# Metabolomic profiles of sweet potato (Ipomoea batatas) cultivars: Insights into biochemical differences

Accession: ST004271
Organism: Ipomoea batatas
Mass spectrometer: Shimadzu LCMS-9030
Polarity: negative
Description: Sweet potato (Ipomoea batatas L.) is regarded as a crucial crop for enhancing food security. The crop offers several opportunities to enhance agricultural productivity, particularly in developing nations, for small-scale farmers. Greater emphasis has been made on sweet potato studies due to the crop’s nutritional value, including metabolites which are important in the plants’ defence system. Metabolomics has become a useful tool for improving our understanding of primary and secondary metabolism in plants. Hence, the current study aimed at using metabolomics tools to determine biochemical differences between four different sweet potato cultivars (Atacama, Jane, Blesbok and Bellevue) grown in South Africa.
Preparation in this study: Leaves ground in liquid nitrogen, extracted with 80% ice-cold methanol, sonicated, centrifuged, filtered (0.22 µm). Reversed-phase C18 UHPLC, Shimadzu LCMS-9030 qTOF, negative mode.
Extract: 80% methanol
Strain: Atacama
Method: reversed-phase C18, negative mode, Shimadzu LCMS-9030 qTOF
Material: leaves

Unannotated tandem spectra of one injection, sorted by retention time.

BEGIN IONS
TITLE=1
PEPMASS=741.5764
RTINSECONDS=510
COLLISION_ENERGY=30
113.0245 999
END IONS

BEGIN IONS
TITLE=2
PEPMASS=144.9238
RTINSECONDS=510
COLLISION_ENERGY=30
100.9331 999
END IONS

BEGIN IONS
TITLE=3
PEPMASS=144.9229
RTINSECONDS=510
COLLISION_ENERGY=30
100.9331 999
END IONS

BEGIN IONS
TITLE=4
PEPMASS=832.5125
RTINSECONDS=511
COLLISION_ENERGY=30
832.5095 999
END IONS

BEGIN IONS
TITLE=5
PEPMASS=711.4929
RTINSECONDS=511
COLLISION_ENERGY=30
277.2181 598
279.2332 733
280.2365 999
281.2404 491
END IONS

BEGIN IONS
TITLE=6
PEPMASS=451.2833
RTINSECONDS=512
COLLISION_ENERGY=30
283.2643 999
END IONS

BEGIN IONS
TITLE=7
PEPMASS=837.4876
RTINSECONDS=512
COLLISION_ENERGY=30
837.4866 999
END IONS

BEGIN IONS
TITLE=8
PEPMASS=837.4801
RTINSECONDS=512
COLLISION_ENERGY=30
368.3592 121
837.4833 999
END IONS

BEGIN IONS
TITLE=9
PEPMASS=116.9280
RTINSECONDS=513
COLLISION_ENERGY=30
100.9259 999
END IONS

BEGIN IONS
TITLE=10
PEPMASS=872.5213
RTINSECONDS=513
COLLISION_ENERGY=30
100.9334 418
130.9436 999
END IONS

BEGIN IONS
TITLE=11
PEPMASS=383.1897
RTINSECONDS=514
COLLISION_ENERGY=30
116.9291 999
END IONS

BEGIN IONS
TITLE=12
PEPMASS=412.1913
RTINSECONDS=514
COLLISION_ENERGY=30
123.0739 373
144.3370 388
283.2637 999
END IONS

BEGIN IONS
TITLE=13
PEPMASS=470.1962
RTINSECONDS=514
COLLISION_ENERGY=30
166.1289 394
381.2155 999
END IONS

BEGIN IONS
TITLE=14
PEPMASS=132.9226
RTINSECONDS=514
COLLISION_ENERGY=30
100.9354 999
END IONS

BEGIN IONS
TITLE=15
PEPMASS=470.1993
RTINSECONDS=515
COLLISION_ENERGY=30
381.2125 999
452.8587 208
END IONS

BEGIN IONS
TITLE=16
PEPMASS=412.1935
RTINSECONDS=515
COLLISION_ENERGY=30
101.9402 999
324.9372 789
END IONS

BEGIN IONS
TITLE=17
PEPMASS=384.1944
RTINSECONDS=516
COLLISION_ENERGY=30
116.9285 999
117.9297 511
END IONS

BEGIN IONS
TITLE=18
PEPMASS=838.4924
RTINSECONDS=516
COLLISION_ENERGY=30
838.4879 999
END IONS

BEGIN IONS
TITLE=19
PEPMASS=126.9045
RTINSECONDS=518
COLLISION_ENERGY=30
126.9050 999
END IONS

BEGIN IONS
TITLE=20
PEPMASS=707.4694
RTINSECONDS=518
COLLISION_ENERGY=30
277.2175 999
279.2324 807
397.7843 214
END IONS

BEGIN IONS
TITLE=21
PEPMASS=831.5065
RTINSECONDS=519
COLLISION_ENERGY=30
391.2236 150
831.5065 999
END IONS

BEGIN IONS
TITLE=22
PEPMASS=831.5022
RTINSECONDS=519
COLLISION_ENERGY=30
241.0117 153
831.5033 999
END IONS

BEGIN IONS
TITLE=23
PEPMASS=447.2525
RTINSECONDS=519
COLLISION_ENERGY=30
279.2325 999
END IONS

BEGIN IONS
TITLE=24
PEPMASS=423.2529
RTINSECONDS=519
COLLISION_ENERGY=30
255.2337 999
END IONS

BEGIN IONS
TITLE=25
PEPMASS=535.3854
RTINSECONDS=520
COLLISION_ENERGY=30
287.8367 999
END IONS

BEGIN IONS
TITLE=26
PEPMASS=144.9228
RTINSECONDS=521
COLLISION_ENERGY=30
100.9326 999
END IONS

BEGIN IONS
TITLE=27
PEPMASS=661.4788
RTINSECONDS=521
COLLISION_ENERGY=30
152.9971 98
255.2328 999
574.8074 41
END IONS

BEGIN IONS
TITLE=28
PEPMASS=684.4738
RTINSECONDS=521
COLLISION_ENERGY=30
255.2326 332
256.2375 329
277.2180 999
278.2220 655
END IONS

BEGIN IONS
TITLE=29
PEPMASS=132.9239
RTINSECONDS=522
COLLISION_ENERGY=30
100.9335 999
END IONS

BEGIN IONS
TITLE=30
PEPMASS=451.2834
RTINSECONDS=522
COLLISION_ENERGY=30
283.2642 999
END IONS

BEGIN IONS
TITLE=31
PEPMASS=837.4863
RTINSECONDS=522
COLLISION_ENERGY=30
837.4841 999
END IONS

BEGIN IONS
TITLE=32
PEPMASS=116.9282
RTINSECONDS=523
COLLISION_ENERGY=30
100.9242 999
END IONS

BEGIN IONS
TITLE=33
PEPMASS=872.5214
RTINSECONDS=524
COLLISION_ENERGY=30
100.9333 799
130.9437 999
145.4689 62
END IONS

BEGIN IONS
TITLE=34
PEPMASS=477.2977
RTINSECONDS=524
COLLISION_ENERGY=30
309.2795 999
END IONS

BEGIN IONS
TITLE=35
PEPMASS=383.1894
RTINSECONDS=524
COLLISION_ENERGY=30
116.9290 999
END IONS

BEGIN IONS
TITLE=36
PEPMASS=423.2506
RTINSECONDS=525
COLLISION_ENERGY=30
255.2325 999
END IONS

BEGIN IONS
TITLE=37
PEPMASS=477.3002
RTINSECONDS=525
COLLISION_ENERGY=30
309.2801 999
END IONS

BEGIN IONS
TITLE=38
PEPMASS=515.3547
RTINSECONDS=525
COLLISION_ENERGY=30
353.2487 103
515.3554 999
END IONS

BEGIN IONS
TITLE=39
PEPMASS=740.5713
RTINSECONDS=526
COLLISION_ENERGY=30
560.4936 999
END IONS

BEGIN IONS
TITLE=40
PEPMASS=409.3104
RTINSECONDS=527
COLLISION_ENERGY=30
409.2764 247
409.3119 999
END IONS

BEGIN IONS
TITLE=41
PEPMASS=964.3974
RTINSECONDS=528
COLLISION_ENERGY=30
917.6852 999
END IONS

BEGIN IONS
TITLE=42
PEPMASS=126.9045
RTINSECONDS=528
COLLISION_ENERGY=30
126.9057 999
END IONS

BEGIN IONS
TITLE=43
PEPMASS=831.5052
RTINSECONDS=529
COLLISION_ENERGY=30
241.0164 75
831.5045 999
END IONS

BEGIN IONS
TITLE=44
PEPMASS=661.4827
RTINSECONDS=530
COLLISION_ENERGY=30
255.2326 999
END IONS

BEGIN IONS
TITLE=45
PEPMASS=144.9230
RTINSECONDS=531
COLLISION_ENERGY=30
100.9332 999
END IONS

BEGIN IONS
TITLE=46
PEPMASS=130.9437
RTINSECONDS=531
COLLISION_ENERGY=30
100.9335 999
END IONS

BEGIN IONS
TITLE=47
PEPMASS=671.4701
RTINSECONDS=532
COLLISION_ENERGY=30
152.9936 461
255.2317 999
391.2305 632
END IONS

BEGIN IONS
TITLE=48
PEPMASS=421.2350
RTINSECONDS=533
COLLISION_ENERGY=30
185.0236 999
END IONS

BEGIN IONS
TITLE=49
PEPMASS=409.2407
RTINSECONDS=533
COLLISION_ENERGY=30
295.3001 119
335.2382 999
353.2496 104
393.2788 101
409.2440 266
END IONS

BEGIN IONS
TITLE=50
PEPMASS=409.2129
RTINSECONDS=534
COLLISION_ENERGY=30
335.2376 999
353.2520 129
393.2806 140
END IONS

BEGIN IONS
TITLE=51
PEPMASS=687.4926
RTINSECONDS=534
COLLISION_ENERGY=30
279.2359 329
280.2373 431
281.2467 999
END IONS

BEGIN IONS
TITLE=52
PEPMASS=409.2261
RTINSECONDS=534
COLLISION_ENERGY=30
335.2387 999
353.2496 109
393.2814 112
END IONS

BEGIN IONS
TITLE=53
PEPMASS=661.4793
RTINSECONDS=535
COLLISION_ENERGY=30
255.2329 999
END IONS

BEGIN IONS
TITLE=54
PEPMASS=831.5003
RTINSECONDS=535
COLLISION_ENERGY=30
255.2330 147
303.1379 41
422.4731 107
831.5034 999
END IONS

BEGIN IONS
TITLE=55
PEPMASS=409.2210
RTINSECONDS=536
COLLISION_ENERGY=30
335.2388 999
337.8491 132
353.2490 179
393.2786 161
394.2904 106
409.2268 156
END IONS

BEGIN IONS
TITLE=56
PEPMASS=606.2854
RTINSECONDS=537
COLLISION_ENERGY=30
505.2177 999
519.2305 280
520.2454 428
END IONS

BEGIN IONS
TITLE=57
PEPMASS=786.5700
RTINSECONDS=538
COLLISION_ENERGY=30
529.8551 164
740.5696 999
END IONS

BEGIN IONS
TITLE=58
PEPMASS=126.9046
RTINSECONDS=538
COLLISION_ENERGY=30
126.4217 359
126.9032 999
END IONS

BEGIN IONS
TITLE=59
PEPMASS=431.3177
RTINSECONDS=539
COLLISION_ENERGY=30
117.0342 999
431.3179 663
END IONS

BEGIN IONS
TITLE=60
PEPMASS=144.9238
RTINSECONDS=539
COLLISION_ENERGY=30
100.9330 999
END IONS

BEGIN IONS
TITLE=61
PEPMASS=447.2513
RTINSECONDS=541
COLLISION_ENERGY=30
279.2328 999
END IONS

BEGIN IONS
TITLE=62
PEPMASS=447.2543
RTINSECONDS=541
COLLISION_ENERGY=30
279.2325 999
END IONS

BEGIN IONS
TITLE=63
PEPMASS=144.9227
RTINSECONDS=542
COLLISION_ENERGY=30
100.9331 999
END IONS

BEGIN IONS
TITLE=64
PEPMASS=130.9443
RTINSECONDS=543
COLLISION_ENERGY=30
100.9327 999
END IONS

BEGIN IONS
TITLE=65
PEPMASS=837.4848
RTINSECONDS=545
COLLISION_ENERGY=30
544.8765 158
630.4687 83
837.4836 999
END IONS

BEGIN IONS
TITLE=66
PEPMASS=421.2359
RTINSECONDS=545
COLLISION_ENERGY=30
185.0252 999
END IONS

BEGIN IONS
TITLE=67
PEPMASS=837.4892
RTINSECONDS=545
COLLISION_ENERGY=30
837.4834 999
END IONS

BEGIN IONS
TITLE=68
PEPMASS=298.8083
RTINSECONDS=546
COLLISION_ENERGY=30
105.6283 215
126.9048 999
END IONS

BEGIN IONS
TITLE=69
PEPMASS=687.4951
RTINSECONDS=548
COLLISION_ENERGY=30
255.2336 399
279.2328 537
280.2360 999
281.2393 811
END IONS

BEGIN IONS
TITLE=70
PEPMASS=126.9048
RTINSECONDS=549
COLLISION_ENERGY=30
126.9048 999
END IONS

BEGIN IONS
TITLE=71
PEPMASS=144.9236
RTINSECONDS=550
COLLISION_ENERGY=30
100.9324 999
END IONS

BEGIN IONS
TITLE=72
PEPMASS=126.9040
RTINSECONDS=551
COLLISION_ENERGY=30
126.9047 999
END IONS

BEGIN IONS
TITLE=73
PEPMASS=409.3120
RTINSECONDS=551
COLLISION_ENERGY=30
335.2405 30
409.3125 999
END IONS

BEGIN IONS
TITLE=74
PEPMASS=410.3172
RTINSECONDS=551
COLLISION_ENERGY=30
410.2684 63
410.3161 999
END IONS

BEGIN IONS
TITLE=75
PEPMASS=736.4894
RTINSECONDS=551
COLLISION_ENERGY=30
277.2169 740
279.2335 999
736.4938 815
END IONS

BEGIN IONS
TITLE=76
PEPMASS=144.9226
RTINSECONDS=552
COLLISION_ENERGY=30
100.9327 999
END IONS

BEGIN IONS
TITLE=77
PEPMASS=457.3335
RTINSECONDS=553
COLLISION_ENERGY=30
117.0345 445
191.8160 67
313.2578 194
385.3147 999
457.3318 678
END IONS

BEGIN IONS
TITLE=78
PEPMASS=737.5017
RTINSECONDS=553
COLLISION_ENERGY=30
277.2189 896
278.2201 398
279.2331 865
737.4961 999
END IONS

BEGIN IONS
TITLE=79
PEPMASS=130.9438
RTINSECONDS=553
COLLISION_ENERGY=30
100.9337 999
END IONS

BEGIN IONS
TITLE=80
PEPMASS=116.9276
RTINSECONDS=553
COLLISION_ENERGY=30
100.9259 999
END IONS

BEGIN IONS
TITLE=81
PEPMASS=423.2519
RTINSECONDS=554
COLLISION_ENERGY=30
255.2343 999
END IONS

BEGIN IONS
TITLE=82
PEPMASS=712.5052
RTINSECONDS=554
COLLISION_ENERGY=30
277.2153 999
278.2211 427
END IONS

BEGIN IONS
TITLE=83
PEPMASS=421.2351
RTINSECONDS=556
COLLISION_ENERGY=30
185.0238 999
END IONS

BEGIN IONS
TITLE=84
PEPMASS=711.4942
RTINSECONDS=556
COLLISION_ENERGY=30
277.2177 999
279.2352 200
280.2361 355
281.2416 189
283.2643 617
451.2830 123
711.4925 208
END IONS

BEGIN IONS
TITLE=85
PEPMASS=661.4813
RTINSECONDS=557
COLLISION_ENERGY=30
255.2333 999
END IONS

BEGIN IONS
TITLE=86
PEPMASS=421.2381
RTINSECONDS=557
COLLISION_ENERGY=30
185.0229 999
END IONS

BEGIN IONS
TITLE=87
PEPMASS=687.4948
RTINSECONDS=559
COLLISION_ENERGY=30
255.2327 595
256.2384 301
279.2334 386
280.2362 442
281.2466 999
END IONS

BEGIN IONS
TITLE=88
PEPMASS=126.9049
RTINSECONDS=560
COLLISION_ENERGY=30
126.9040 999
END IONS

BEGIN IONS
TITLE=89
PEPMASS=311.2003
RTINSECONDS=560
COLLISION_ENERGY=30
149.0964 999
183.0127 142
311.1993 71
END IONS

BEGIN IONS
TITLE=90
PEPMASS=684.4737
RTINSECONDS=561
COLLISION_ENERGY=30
277.2168 999
278.2216 481
END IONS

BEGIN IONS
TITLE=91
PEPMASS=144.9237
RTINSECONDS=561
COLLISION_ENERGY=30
100.9326 999
END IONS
